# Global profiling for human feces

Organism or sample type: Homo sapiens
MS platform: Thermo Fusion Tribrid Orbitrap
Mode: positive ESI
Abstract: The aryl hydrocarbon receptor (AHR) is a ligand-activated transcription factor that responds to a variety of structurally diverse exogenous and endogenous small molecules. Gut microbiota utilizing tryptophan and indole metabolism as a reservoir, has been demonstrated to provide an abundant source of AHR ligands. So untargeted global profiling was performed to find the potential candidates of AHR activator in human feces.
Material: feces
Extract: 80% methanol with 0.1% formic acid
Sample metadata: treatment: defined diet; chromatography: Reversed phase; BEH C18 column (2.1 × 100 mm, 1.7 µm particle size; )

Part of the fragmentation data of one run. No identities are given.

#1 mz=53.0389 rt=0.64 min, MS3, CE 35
mass|rel. int.
51.2848|100.0
50.9250|95.1
51.2626|94.4
50.2333|93.2

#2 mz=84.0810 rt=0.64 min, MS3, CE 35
mass|rel. int.
84.0810|100.0
56.0497|29.1
82.0654|9.9
55.0546|5.6
71.6442|2.3

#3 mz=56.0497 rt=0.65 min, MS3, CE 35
mass|rel. int.
53.3866|100.0

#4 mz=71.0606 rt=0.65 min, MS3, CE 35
mass|rel. int.
71.0603|100.0
56.0371|44.5
57.3952|37.8
53.9349|35.5
52.9149|34.9
54.6110|33.2
57.3292|32.5
67.9658|32.0
67.6337|31.9
53.7582|31.8
64.2809|29.3
51.7532|28.6
54.2401|28.6
63.9319|27.7

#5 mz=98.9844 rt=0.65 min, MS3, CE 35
mass|rel. int.
98.9844|100.0
87.4718|37.8

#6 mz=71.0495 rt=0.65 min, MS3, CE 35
mass|rel. int.
52.1889|100.0
64.0117|87.7
60.3548|87.2
59.1673|84.2
60.3169|81.8
64.7059|80.1
63.4527|79.1

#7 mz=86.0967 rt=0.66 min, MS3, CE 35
mass|rel. int.
86.0969|100.0
51.1612|45.1
70.5410|42.7
70.7355|38.7
57.7475|38.6
78.8268|37.4
53.1078|36.9
76.3787|36.6
82.4111|36.4
56.7684|36.3
79.4708|36.3
68.9279|35.6
61.4087|35.3
61.1910|32.9

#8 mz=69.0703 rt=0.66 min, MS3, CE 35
mass|rel. int.
66.0530|100.0
61.4441|75.9
66.5220|75.8
66.4167|72.8
57.1010|71.6
54.9120|70.3
59.1417|70.0
56.9408|68.2
66.6728|67.9
56.1953|65.2
62.8199|61.9
56.7285|60.5

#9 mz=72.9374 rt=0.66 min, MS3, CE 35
mass|rel. int.
72.9374|100.0
55.9347|42.7

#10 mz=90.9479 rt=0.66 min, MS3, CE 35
mass|rel. int.
72.9378|100.0
60.5602|36.2
76.1104|34.9
82.7877|34.5
76.9011|33.7
86.1533|32.8
77.5873|32.3
64.5967|31.4
56.8896|30.8
69.2417|30.4
87.5506|30.2
86.6133|29.8
66.0115|29.3
75.2051|28.9

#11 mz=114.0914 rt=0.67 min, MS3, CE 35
mass|rel. int.
58.3653|100.0
72.6532|91.8
95.3479|89.7
71.9505|89.6
79.6163|85.8
100.8446|83.6
59.5645|83.2
86.1407|82.9
90.5789|81.3
63.6114|80.6
70.5646|80.5
58.3199|80.1
84.2219|79.2
60.7449|78.8

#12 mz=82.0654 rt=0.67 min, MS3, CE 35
mass|rel. int.
82.0653|100.0
55.0545|98.1
76.3922|63.8
